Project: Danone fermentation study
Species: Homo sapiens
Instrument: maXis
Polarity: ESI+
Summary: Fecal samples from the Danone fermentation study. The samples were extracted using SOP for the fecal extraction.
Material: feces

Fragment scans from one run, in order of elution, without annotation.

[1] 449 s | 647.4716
strong (>30%): 337.104 647.472
medium (5-30%): 338.108 641.434
weak (<5%): 79.065 211.094 342.185 352.873 451.390 509.264 627.904 644.407 644.489 645.473

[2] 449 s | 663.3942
strong (>30%): 661.453 663.388
medium (5-30%): 85.103 224.080 226.904 262.894 277.217 337.111 375.195 377.119 384.150 389.091 402.886 446.308 532.392 564.350 597.328 627.353 639.187 659.926
weak (<5%): 138.905 256.899

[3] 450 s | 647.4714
strong (>30%): 337.104 647.471
medium (5-30%): 338.110 489.341 641.420 644.414
weak (<5%): 113.075 131.069 174.939 175.108 288.799 335.086 340.360 343.207 475.305 483.318 502.308 510.296 605.362 641.901 644.820 645.390

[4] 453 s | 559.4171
strong (>30%): 559.417
medium (5-30%): 553.358
weak (<5%): 87.046 133.081 150.130 204.921 210.126 226.954 247.095 249.144 254.894 285.182 302.708 305.146 401.282 420.879 447.238 520.312 556.304 556.359 556.895 557.384

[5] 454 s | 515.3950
strong (>30%): 515.389
medium (5-30%): 513.356
weak (<5%): 81.066 149.060 173.098 175.033 182.898 193.002 204.924 216.985 221.113 281.191 285.196 303.194 313.234 357.234 371.245 473.305 479.497 489.345 494.309 512.354

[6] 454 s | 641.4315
strong (>30%): 641.437
medium (5-30%): 83.088 99.116 176.143 186.125 200.067 233.177 244.165 307.845 311.291 313.273 325.206 337.102 575.831 578.828 595.408 638.342 638.454 638.997 639.460 639.923
weak (<5%): 295.210

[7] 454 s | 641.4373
strong (>30%): 641.435
medium (5-30%): 337.102 639.406
weak (<5%): 117.089 186.107 209.151 254.898 305.180 325.199 365.139 401.318 443.334 543.106 575.336 613.248 619.685 634.310 638.360 638.441 638.959 639.339 639.454

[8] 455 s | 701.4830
strong (>30%): 701.483
medium (5-30%): 223.100 663.383
weak (<5%): 113.131 158.964 226.962 229.056 240.088 310.279 337.113 349.881 362.930 429.269 430.908 549.381 641.378 684.601 697.931 698.406 698.470 698.513 699.453

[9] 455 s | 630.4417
strong (>30%): 117.091 175.132 186.123 186.909 215.131 215.153 331.207 458.871 529.300 575.828 595.317 596.877 597.355 597.849 619.382 620.398 627.342 627.405 628.351 630.446
medium (5-30%): 133.100 597.460

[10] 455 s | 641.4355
strong (>30%): 641.437
medium (5-30%): 639.385 639.456
weak (<5%): 87.045 90.978 99.082 133.179 141.166 186.124 215.145 233.169 301.200 313.197 325.197 337.110 452.717 575.842 591.298 592.291 630.444 638.416 638.925

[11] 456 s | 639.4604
strong (>30%): 99.079 128.956 134.120 157.106 175.129 215.136 233.192 242.191 243.158 269.775 309.283 310.281 311.283 337.111 338.109 341.214 390.204 561.362 630.450 634.272 637.434 639.452

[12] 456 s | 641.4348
strong (>30%): 641.436
weak (<5%): 117.089 168.009 175.130 186.122 186.914 195.803 215.140 244.165 265.282 273.194 302.204 325.197 331.209 337.106 447.296 604.326 637.897 638.396 638.861 638.956 639.438

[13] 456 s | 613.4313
strong (>30%): 613.430
medium (5-30%): 611.412
weak (<5%): 80.955 173.115 203.021 226.947 275.906 289.161 315.143 321.178 335.213 406.947 480.236 525.352 547.155 553.312 565.448 575.852 585.013 597.438 610.815 611.906

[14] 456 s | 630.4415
strong (>30%): 117.090 175.135 186.123 215.146 233.177 389.251 597.352 597.861 627.417
medium (5-30%): 115.074 158.964 226.954 244.163 273.183 309.288 348.309 582.323 619.010 619.392 619.897 620.387 628.449

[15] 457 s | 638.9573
strong (>30%): 80.056 99.080 117.091 158.964 164.934 186.910 273.166 302.204 325.202 337.103 340.731 365.131 367.889 382.194 424.990 617.455 628.454 630.448 630.941 637.391 637.428 638.961

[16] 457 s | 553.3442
strong (>30%): 553.339
medium (5-30%): 81.031 87.046 125.000 483.374 550.632 551.323 551.364
weak (<5%): 146.992 151.159 169.074 237.102 251.118 270.280 337.122 391.960 414.777 446.029 496.328 501.333 530.700 550.847

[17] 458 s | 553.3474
strong (>30%): 553.345
medium (5-30%): 87.043 200.122 550.632 550.866 551.316 551.383
weak (<5%): 85.102 195.060 238.133 321.204 339.239 360.328 414.434 421.898 453.042 480.142 483.270 530.847 550.531 551.642 551.818

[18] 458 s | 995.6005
strong (>30%): 995.602
medium (5-30%): 489.348
weak (<5%): 186.907 212.994 226.944 302.944 327.236 337.098 345.127 352.227 367.163 401.291 437.246 445.316 532.288 533.372 577.386 636.337 694.081 765.977 864.523 993.689

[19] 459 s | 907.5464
strong (>30%): 907.551
medium (5-30%): 226.949 905.641
weak (<5%): 261.114 319.223 327.206 337.094 352.902 401.276 427.131 429.157 437.212 445.235 453.327 498.973 589.303 634.871 793.503 850.583 875.498 904.614 904.713

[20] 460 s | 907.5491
strong (>30%): 907.547
medium (5-30%): 133.086 226.952 445.315 751.515
weak (<5%): 90.972 141.156 158.969 269.880 313.148 326.908 616.116 634.860 635.314 700.807 721.451 775.328 808.279 870.141 888.513 903.641 905.631

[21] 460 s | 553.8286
strong (>30%): 145.090 216.917 226.957 260.176 408.734 483.379 522.317 550.643 551.325 551.635 552.324
medium (5-30%): 90.067 152.111 247.125 268.301 287.136 379.294 450.257 530.850 533.358 536.401 551.200

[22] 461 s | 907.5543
strong (>30%): 907.555
medium (5-30%): 226.952
weak (<5%): 158.965 164.929 208.103 217.929 244.970 275.094 401.283 430.917 608.868 626.928 684.913 689.482 808.852 861.917 863.521 870.518 903.824 904.501 905.537 905.606

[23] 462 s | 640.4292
strong (>30%): 640.429
medium (5-30%): 85.099 121.103 129.986 158.956 254.910 320.803 325.176 333.020 337.104 348.786 359.313 365.144 471.290 487.378 534.358 537.873 545.350 604.818 625.193 637.414 638.438

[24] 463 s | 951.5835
strong (>30%): 951.575
medium (5-30%): 226.951
weak (<5%): 86.043 133.084 154.124 218.921 256.963 352.957 388.080 400.950 402.827 410.847 415.200 445.311 489.348 563.061 611.811 703.440 871.473 882.608 927.290 947.677

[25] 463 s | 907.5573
strong (>30%): 907.550
weak (<5%): 99.120 226.949 243.942 254.901 288.930 314.007 317.902 351.892 372.960 401.107 401.289 430.910 445.325 467.312 545.315 634.882 669.665 819.506 837.612 903.561 903.670

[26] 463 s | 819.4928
strong (>30%): 819.497
medium (5-30%): 226.951 817.541
weak (<5%): 164.927 176.115 215.140 217.157 270.947 291.226 313.240 357.265 365.199 366.454 401.275 483.373 503.244 520.364 547.260 571.417 583.890 815.541 817.513

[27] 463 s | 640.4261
strong (>30%): 640.430
medium (5-30%): 97.075 137.099 189.154 226.962 254.898 255.150 325.195 337.109 359.232 368.262 560.197 575.294 605.849 609.839 632.854 637.423 637.453 637.902 638.461 638.519 638.663

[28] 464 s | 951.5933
strong (>30%): 951.582
medium (5-30%): 489.342
weak (<5%): 158.967 213.054 226.947 233.187 260.817 320.859 366.776 401.294 409.184 442.315 445.314 507.268 510.883 545.347 591.306 600.534 938.782 940.199 946.695 948.692

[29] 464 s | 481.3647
strong (>30%): 481.363
medium (5-30%): 269.106 479.353
weak (<5%): 139.054 144.075 153.090 161.095 162.137 184.890 203.143 205.119 237.112 296.803 340.108 347.290 357.238 424.391 434.310 441.281 447.909 458.272 461.220

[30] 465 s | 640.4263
strong (>30%): 640.430
medium (5-30%): 325.207 337.108 637.425 638.450
weak (<5%): 79.057 87.043 124.998 183.104 185.129 224.017 240.922 243.163 270.976 272.181 284.260 316.207 338.111 371.153 488.356 571.367 591.391

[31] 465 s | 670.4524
strong (>30%): 670.458
medium (5-30%): 90.979 186.095 226.953 291.206 323.093 337.101 563.393 640.420 663.142 667.333 667.435 667.499 667.821 668.473 668.530 668.613
weak (<5%): 175.034 278.004 419.074 531.314 617.387

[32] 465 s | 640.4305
strong (>30%): 640.436
medium (5-30%): 81.032 117.091 175.135 192.901 211.131 219.110 245.097 255.224 325.191 331.192 337.114 487.366 563.374 565.627 571.331 573.293 637.408 637.452 637.896 638.398 638.454

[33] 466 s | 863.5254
strong (>30%): 863.525
medium (5-30%): 861.562
weak (<5%): 84.087 157.122 212.141 213.054 226.946 253.063 294.913 313.269 384.364 411.185 445.228 445.315 459.006 470.904 503.256 779.413 793.556 860.565 861.272 861.630

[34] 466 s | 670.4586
strong (>30%): 670.457
medium (5-30%): 226.954 667.503 667.982
weak (<5%): 83.086 87.042 90.976 94.073 117.082 128.957 213.106 216.915 265.172 365.141 389.256 551.405 606.836 662.182 667.440 668.448 668.510 668.552

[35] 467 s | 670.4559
strong (>30%): 670.456
weak (<5%): 93.069 101.094 118.094 186.120 226.949 233.172 283.272 302.711 328.283 337.107 357.083 386.234 387.223 621.418 630.945 659.971 662.472 666.787 667.513 667.988 668.481

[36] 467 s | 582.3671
strong (>30%): 582.368
medium (5-30%): 87.043 288.193 308.889 559.859 575.371 580.391
weak (<5%): 85.103 115.076 175.098 184.894 189.161 268.151 371.895 385.266 505.396 537.333 576.361 579.343 579.575 579.884 580.214

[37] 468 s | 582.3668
strong (>30%): 582.369
medium (5-30%): 87.044 559.871
weak (<5%): 96.044 119.088 128.994 133.162 168.079 203.206 246.853 258.159 286.833 287.178 366.871 446.809 560.367 577.398 579.348 579.428 579.842 579.893 580.390

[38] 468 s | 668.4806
strong (>30%): 117.087 175.131 665.438 666.448
medium (5-30%): 81.030 90.975 169.061 226.951 283.272 291.213 302.202 314.892 337.102 386.255 394.423 418.299 438.243 505.333 648.372 665.381 666.630 666.774

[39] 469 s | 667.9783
strong (>30%): 117.094 143.104 158.966 175.130 215.145 226.950 244.158 273.187 277.717 302.194 331.197 505.324 624.204 659.963 661.078 662.383 665.397 665.443 665.599 666.435 666.474 667.979

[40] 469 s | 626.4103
strong (>30%): 626.414
medium (5-30%): 186.921 216.934 217.077 226.947 375.193 387.240 440.360 603.916 604.398 611.384 618.418 623.383 623.454 624.436 624.663
weak (<5%): 87.044 128.952 212.978 280.906 418.297 426.796

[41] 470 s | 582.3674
strong (>30%): 582.368
medium (5-30%): 87.044 559.863 579.883
weak (<5%): 76.067 82.942 135.004 158.950 184.891 237.165 258.152 261.134 282.298 415.232 429.869 446.818 559.383 561.392 579.315 579.393 579.696 580.267

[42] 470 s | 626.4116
strong (>30%): 626.411
medium (5-30%): 87.050 169.123 200.952 216.925 226.944 233.168 316.201 337.103 396.694 420.881 475.082 489.340 602.995 604.428 621.420 623.378 623.456 623.932 624.376 624.431 624.624

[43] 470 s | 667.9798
strong (>30%): 81.032 99.080 175.129 175.145 186.115 215.141 226.956 273.185 326.208 328.757 331.229 382.846 391.304 434.886 622.420 629.378 655.278 659.314 659.967 660.482 665.443 667.974

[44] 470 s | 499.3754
strong (>30%): 499.379
medium (5-30%): 90.977 226.949 293.177 362.930 497.320 497.370
weak (<5%): 99.081 158.963 164.930 201.076 249.153 303.192 321.881 356.086 395.296 437.375 441.367 442.416 488.893 496.353 496.580

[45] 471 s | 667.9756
strong (>30%): 215.145 244.169 358.269 366.812 389.258 659.459 664.452 665.430 667.977
medium (5-30%): 186.123 245.132 273.181 355.237 357.260 362.927 437.235 499.371 503.321 561.345 564.400 665.380 666.437

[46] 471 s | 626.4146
strong (>30%): 626.417
medium (5-30%): 216.922 226.953 306.136 325.144 394.185 487.274 560.861 623.367
weak (<5%): 87.043 116.962 158.963 184.888 340.353 341.148 441.485 498.900 580.173 603.398 619.419 622.680 623.880

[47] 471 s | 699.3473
strong (>30%): 337.104
medium (5-30%): 87.049 195.099 226.951 322.889 335.222 338.112 350.833 430.911 438.344 498.900 529.382 666.460 696.396 697.421
weak (<5%): 186.133 347.889 406.953 493.770 557.396 668.710 675.305

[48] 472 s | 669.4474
strong (>30%): 669.451
medium (5-30%): 81.033 117.097 149.175 164.932 186.126 227.135 311.292 324.091 337.020 389.258 563.392 634.109 659.470 666.424 667.498
weak (<5%): 303.205 314.961 325.135 553.272 667.677

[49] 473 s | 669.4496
strong (>30%): 669.453
medium (5-30%): 83.046 99.083 157.119 164.925 175.125 200.950 214.140 215.131 226.949 316.117 337.110 427.283 430.905 600.979 621.418 631.392 634.447 648.372 666.442 667.472 667.889

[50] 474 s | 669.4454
strong (>30%): 669.447
medium (5-30%): 186.129 337.106 659.454 666.434 666.470 667.450
weak (<5%): 117.091 135.104 170.090 177.110 226.945 244.165 273.178 302.210 331.154 357.269 615.481 627.038 658.471 667.811 667.904

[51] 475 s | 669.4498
strong (>30%): 669.448
medium (5-30%): 226.955 233.171 311.293 666.971 667.428 667.476
weak (<5%): 80.951 101.099 117.073 137.055 141.077 170.188 311.217 337.028 415.239 487.162 625.025 649.457 655.424 666.448 667.568

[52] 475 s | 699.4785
strong (>30%): 337.107 699.485
medium (5-30%): 155.004 158.964 221.135 226.949 247.836 264.938 306.271 338.078 418.246 430.916 566.884 626.379 669.445 685.440 692.441 695.682 696.151 696.407 697.253 697.767

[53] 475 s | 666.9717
strong (>30%): 80.948 158.963 331.178 369.223 373.218 435.238 457.333 601.106 607.372 656.454 662.711 663.447 665.432
medium (5-30%): 198.972 226.951 251.182 392.794 523.472 565.358 604.321 633.415 663.403

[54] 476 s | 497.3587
strong (>30%): 90.976 158.963 226.948 494.568 495.570 497.360
medium (5-30%): 119.002 128.948 142.945 221.115 221.145 287.823 302.173 338.099 353.234 369.232 381.282 423.282 448.942 494.283 494.809 495.346

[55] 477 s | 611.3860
strong (>30%): 611.391
medium (5-30%): 87.046 608.904 609.407
weak (<5%): 90.974 144.073 198.075 229.141 258.161 313.202 336.920 428.321 469.336 487.325 489.916 562.257 575.833 588.387 608.386 608.877 609.472 609.513

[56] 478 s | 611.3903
strong (>30%): 611.390
medium (5-30%): 145.085 608.913 609.414 609.446
weak (<5%): 87.042 139.076 152.073 200.950 203.128 212.096 213.109 217.126 226.957 249.155 287.181 306.281 348.990 458.225 588.390 604.390 608.369

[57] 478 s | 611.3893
strong (>30%): 611.390
medium (5-30%): 87.044 608.911 609.416
weak (<5%): 83.088 158.961 173.082 200.118 200.948 203.126 204.138 229.147 256.164 287.166 287.210 404.911 485.364 575.402 588.388 589.394 608.378 609.369

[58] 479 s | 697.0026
strong (>30%): 117.089 175.137 215.147 244.166 271.151 273.185 291.219 337.097 439.792 483.146 590.992 688.982
medium (5-30%): 217.089 414.944 415.823 429.279 505.346 670.233 684.920 689.505

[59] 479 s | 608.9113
strong (>30%): 87.044 99.079 200.120 336.922 588.383 588.888 605.400 608.914
medium (5-30%): 117.088 131.058 144.013 216.092 245.041 252.881 261.167 332.915 337.099 344.798 369.031 521.383 605.500 606.415

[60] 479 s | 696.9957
strong (>30%): 81.031 175.134 226.954 338.119 389.256 447.305 675.467 688.973 693.463 697.002
medium (5-30%): 81.067 117.092 264.181 273.188 302.208 331.170 331.211 371.241 518.347 688.504 695.080 695.396

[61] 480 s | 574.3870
strong (>30%): 574.389
medium (5-30%): 99.084 157.088 164.919 223.133 254.898 335.872 337.099 365.150 444.265 551.512 571.351 571.854 572.415
weak (<5%): 140.113 164.939 252.876 258.961 318.193 401.757 424.279 425.323

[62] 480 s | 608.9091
strong (>30%): 81.029 87.044 168.075 184.890 200.953 226.120 287.188 299.128 331.666 338.107 341.188 358.314 380.273 472.898 532.091 559.987 574.419 575.343 588.378 605.404 606.472 607.375

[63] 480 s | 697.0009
strong (>30%): 89.942 117.090 158.966 175.134 200.956 215.144 216.925 226.949 244.160 273.191 337.101 357.208 420.881 505.330 688.999 694.429 697.001
medium (5-30%): 99.083 389.254 621.414 661.918 694.485
